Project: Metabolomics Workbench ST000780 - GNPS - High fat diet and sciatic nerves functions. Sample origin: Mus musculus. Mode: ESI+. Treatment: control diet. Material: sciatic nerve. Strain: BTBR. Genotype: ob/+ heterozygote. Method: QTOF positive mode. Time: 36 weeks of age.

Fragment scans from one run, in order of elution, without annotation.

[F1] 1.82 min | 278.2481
	67.056 7
	81.069 7
	93.069 4
	95.083 6
	98.976 50
	100.114 4
	109.105 4
	123.115 8
	149.133 3
	158.012 100
	218.030 7
	218.068 10
	261.221 19
	278.250 30

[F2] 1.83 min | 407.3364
	89.059 19
	133.083 18
	149.048 10
	208.031 11
	224.066 19
	227.051 12
	239.150 43
	282.051 36
	325.224 11
	347.184 100
	347.207 26
	349.208 15
	390.115 27
	390.286 12

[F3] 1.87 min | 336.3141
	59.063 5
	89.060 23
	133.086 7
	151.096 100
	195.034 3
	301.287 3
	319.285 36
	336.316 27

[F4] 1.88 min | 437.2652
	59.063 69
	195.035 45
	240.155 9
	256.965 74
	267.164 18
	303.112 24
	316.989 28
	319.195 100
	337.202 10
	350.298 10
	377.152 32
	378.232 25
	420.314 8
	420.336 23

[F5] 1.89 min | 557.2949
	116.967 11
	119.087 14
	133.060 3
	134.977 4
	177.110 4
	184.073 3
	184.084 3
	195.035 100
	371.225 7
	421.204 10
	557.297 31

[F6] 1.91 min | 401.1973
	85.028 4
	86.030 2
	88.080 1
	267.160 6
	281.182 2
	289.068 5
	296.961 2
	301.141 3
	341.191 3
	342.276 3
	343.298 2
	359.185 2
	383.319 5
	401.192 100

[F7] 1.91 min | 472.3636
	89.063 4
	100.113 6
	116.969 5
	121.064 10
	133.082 7
	165.093 9
	195.035 36
	209.117 10
	261.215 4
	305.245 17
	315.181 56
	455.250 5
	455.335 100
	472.366 100

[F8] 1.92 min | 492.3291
	100.113 23
	251.048 16
	298.240 7
	307.106 31
	321.029 13
	341.139 15
	363.175 65
	377.090 23
	419.232 56
	433.153 9
	433.301 9
	475.204 35
	475.293 66
	492.331 100

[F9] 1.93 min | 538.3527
	100.114 17
	133.098 5
	161.131 9
	263.129 16
	305.174 20
	327.203 4
	435.108 7
	439.247 47
	476.190 5
	478.185 38
	480.312 5
	521.168 7
	521.193 8
	538.355 100

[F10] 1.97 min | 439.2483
	135.080 7
	161.132 3
	207.102 5
	239.149 4
	263.127 8
	267.284 8
	285.301 4
	319.194 100
	320.208 3
	337.209 8
	379.217 13
	421.291 7
	422.350 3
	439.248 36

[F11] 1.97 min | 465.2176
	145.103 6
	220.127 43
	223.147 11
	225.067 6
	235.147 100
	236.171 5
	237.162 30
	237.182 13
	257.041 9
	281.113 25
	299.123 7
	331.145 45
	405.223 5
	465.218 32

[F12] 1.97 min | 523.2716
	59.063 19
	86.099 5
	104.108 14
	105.112 5
	125.000 7
	184.073 100
	185.076 23
	340.297 6
	446.269 3
	505.348 44
	521.697 5
	523.276 74

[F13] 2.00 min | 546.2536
	136.931 4
	161.968 6
	195.037 10
	321.212 8
	449.368 4
	457.198 17
	466.410 4
	483.265 5
	486.263 5
	503.212 8
	503.229 7
	518.250 14
	529.396 7
	546.257 100

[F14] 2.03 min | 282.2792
	73.031 2
	82.070 5
	100.125 5
	102.970 3
	116.969 50
	134.980 4
	162.006 6
	180.980 15
	195.036 95
	195.831 2
	252.271 9
	264.269 9
	265.198 3
	282.279 100

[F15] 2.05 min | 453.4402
	55.056 9
	83.089 8
	85.031 13
	100.112 100
	133.087 4
	145.102 4
	223.051 10
	239.147 16
	259.064 8
	271.947 11
	333.138 4
	336.330 81
	375.285 18
	453.444 92

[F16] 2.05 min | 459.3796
	59.063 51
	195.037 4
	256.965 5
	374.314 2
	398.992 10
	418.115 4
	459.380 100

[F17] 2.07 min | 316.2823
	87.046 11
	88.077 2
	115.052 2
	121.105 2
	131.085 7
	207.109 2
	230.255 3
	237.165 41
	256.263 30
	256.964 6
	274.279 4
	281.252 13
	299.261 4
	316.286 100

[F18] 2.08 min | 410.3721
	57.072 2
	59.063 48
	149.024 29
	167.036 2
	254.233 3
	261.148 4
	279.160 4
	352.319 2
	374.311 2
	375.257 5
	393.228 11
	393.255 3
	393.330 2
	410.376 100

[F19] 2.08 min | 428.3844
	59.063 44
	85.029 1
	100.114 2
	155.006 2
	271.148 4
	307.188 5
	308.205 4
	313.274 3
	324.328 1
	368.244 1
	369.211 3
	393.251 4
	411.324 11
	428.380 100

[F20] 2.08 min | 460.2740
	59.064 3
	119.087 2
	135.084 2
	176.991 4
	195.000 4
	380.337 2
	399.227 4
	399.264 2
	415.210 2
	417.236 56
	460.280 100

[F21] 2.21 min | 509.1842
	104.105 3
	147.114 3
	159.082 4
	167.981 2
	195.036 2
	223.050 11
	279.118 5
	321.027 5
	368.287 4
	397.067 4
	448.216 4
	453.079 2
	453.121 14
	509.186 100

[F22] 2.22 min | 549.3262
	119.086 46
	120.089 18
	133.065 9
	134.068 3
	263.128 11
	264.132 9
	307.117 3
	308.119 3
	397.200 6
	398.205 13
	411.180 3
	412.184 6
	489.222 3
	532.277 100

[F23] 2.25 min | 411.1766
	133.065 8
	149.022 5
	150.027 4
	217.017 100
	310.170 10
	351.209 3
	411.178 12

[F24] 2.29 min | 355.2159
	295.195 100
	313.205 11
	355.221 7

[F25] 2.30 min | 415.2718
	295.195 100
	296.198 3
	303.086 2
	313.206 15
	355.215 23
	373.225 2

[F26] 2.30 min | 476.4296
	100.113 24
	159.000 4
	295.194 53
	296.198 100
	313.209 11
	314.207 14
	355.216 20
	356.219 43
	356.258 5
	374.226 4
	416.232 5
	416.273 5
	459.269 4
	476.432 71

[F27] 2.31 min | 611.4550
	281.180 3
	294.995 2
	295.195 100
	313.204 10
	355.219 8
	355.254 2
	483.291 2
	489.221 3
	490.239 2
	491.228 6
	491.252 3
	551.437 86
	611.449 32

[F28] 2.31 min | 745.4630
	232.981 6
	427.029 7
	428.006 3
	429.013 3
	489.225 100
	507.238 4
	625.357 3
	649.400 8
	685.250 6
	685.302 5
	745.454 18

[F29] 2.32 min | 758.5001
	147.065 2
	184.072 6
	228.145 2
	281.050 2
	332.115 2
	415.033 4
	429.085 3
	441.178 3
	441.211 47
	441.241 4
	459.223 10
	502.260 88
	698.322 9
	758.501 100

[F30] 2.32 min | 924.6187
	133.086 4
	195.122 34
	217.018 6
	377.327 70
	394.353 100
	411.046 10
	531.273 3
	668.282 3
	802.491 2
	864.474 2
	864.634 3
	924.628 7

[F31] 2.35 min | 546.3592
	116.967 2
	146.983 7
	195.036 16
	341.307 11
	443.236 2
	449.374 3
	449.396 2
	455.200 1
	466.403 2
	486.292 3
	487.280 26
	529.285 4
	529.372 4
	546.353 100

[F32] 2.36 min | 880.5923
	119.085 4
	151.097 6
	307.116 2
	333.300 7
	350.327 13
	397.197 7
	411.182 4
	531.275 100
	548.301 41
	880.592 17

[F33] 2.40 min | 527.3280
	89.060 4
	116.972 4
	133.087 7
	134.977 3
	195.036 100
	327.202 12
	328.199 4
	328.217 8
	342.314 7
	342.332 4
	386.273 4
	510.181 4
	510.205 8
	510.408 12

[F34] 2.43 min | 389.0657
	116.968 30
	134.979 5
	195.036 100
	371.055 20
	389.069 7

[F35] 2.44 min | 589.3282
	59.063 15
	119.086 1
	195.038 1
	459.313 1
	531.288 1
	589.328 100

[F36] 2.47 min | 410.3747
	59.062 24
	71.087 8
	113.132 4
	115.076 9
	149.024 100
	167.035 9
	172.142 5
	217.025 10
	261.149 9
	279.158 12
	393.228 39
	393.261 5
	393.313 9
	410.375 54

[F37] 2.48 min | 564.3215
	195.033 11
	220.125 15
	235.149 52
	237.170 7
	313.133 6
	331.146 78
	465.215 23
	465.315 8
	479.222 9
	504.160 6
	504.237 13
	547.275 8
	547.365 10
	564.323 100

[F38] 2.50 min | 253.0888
	59.063 33
	114.952 3
	116.968 61
	134.978 5
	152.990 2
	195.036 100
	253.092 9

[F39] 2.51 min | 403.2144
	195.034 1
	217.019 1
	276.190 2
	284.269 3
	321.204 1
	321.221 9
	343.202 9
	361.203 3
	385.293 5
	385.345 4
	403.209 100

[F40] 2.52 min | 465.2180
	119.087 8
	147.075 8
	195.035 7
	208.125 11
	220.124 42
	223.148 21
	235.148 100
	237.165 19
	281.112 19
	293.302 9
	311.304 9
	313.137 8
	331.145 91
	361.200 61

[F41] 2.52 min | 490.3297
	100.112 3
	109.104 1
	195.041 4
	318.313 5
	318.328 5
	336.322 11
	336.338 5
	341.340 7
	416.298 5
	472.306 10
	472.318 14
	490.323 100

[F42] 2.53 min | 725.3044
	116.967 29
	195.036 100
	387.237 9
	441.988 50
	442.992 28
	443.251 10
	663.215 16
	725.308 75

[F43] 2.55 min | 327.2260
	59.063 2
	59.073 2
	152.064 4
	153.072 7
	168.080 2
	174.991 2
	215.028 8
	228.085 2
	233.038 7
	251.038 14
	309.301 1
	310.179 2
	310.279 3
	327.224 100

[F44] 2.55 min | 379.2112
	71.089 14
	101.061 12
	149.020 43
	195.037 17
	214.949 16
	214.957 13
	217.019 63
	245.220 16
	249.089 13
	258.962 13
	280.099 35
	318.976 14
	321.212 100
	379.209 27

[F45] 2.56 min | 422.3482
	75.045 2
	131.067 2
	195.036 3
	239.237 5
	257.251 2
	313.272 47
	321.210 62
	327.042 4
	339.224 6
	381.229 8
	386.077 6
	387.308 100
	405.321 19
	422.346 18

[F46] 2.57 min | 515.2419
	100.110 3
	148.887 3
	195.034 3
	217.017 2
	232.982 28
	250.981 1
	250.995 1
	319.189 2
	321.218 3
	321.240 2
	394.968 13
	411.235 2
	455.145 2
	515.238 100

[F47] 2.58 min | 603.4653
	59.063 9
	59.072 4
	321.210 100
	339.226 21
	348.286 4
	403.219 5
	409.261 5
	413.184 6
	437.187 8
	483.193 16
	505.310 7
	542.228 11
	545.300 7
	603.465 49

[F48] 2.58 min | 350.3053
	57.071 2
	89.061 11
	100.110 3
	133.101 10
	151.098 61
	227.884 9
	286.903 5
	315.278 46
	333.242 16
	333.299 100

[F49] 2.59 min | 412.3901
	59.062 66
	100.112 82
	149.029 14
	217.019 51
	218.022 27
	232.983 47
	293.005 51
	324.332 19
	352.046 43
	352.269 9
	353.261 15
	376.318 67
	395.394 18
	412.389 100

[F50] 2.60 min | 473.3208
	59.062 4
	85.029 1
	116.966 2
	145.050 1
	195.037 10
	237.089 2
	279.094 5
	279.194 1
	293.230 2
	295.190 1
	315.230 1
	353.255 2
	432.214 1
	473.326 100

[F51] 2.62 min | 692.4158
	119.085 11
	133.063 2
	259.165 2
	279.123 2
	295.121 3
	407.244 3
	541.297 2
	545.265 7
	563.261 15
	577.517 23
	619.315 4
	675.391 100
	675.523 3
	692.415 42

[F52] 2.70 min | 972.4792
	525.182 2
	581.245 16
	637.306 100
	638.312 2
	654.332 26
	972.483 18

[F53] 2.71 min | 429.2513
	85.029 3
	295.195 100
	309.211 5
	313.206 14
	351.222 3
	369.230 15
	429.251 94

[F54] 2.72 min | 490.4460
	100.113 11
	295.195 26
	296.196 44
	310.211 4
	313.205 4
	314.207 8
	369.235 5
	370.235 9
	370.251 5
	412.241 3
	429.258 11
	430.254 100
	455.335 4
	490.447 49

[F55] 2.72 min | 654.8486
	337.023 7
	393.085 6
	469.117 4
	525.180 18
	526.182 4
	581.241 62
	582.247 18
	637.303 100
	638.309 48

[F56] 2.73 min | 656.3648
	526.185 4
	527.185 8
	582.245 12
	583.247 38
	638.305 4
	639.309 100

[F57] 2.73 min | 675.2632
	267.122 10
	323.187 15
	324.190 11
	416.179 8
	434.190 8
	472.241 9
	489.250 8
	490.251 13
	528.304 20
	545.311 9
	546.313 32
	602.377 15
	658.437 11
	675.258 100

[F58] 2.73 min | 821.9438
	353.265 2
	525.183 2
	581.243 14
	637.305 76
	638.320 2
	654.333 17
	656.810 18
	659.286 100
	660.291 3
	821.933 8

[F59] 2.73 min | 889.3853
	59.063 5
	195.035 34
	253.089 100
	637.313 4
	638.321 2
	659.293 6
	695.358 39
	695.411 4
	889.382 19

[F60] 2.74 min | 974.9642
	525.174 3
	581.242 16
	582.250 2
	637.304 100
	638.304 11
	639.307 6
	640.325 4
	644.318 2
	654.331 16
	655.340 2
	659.286 70
	660.303 3
	966.444 3
	974.958 57
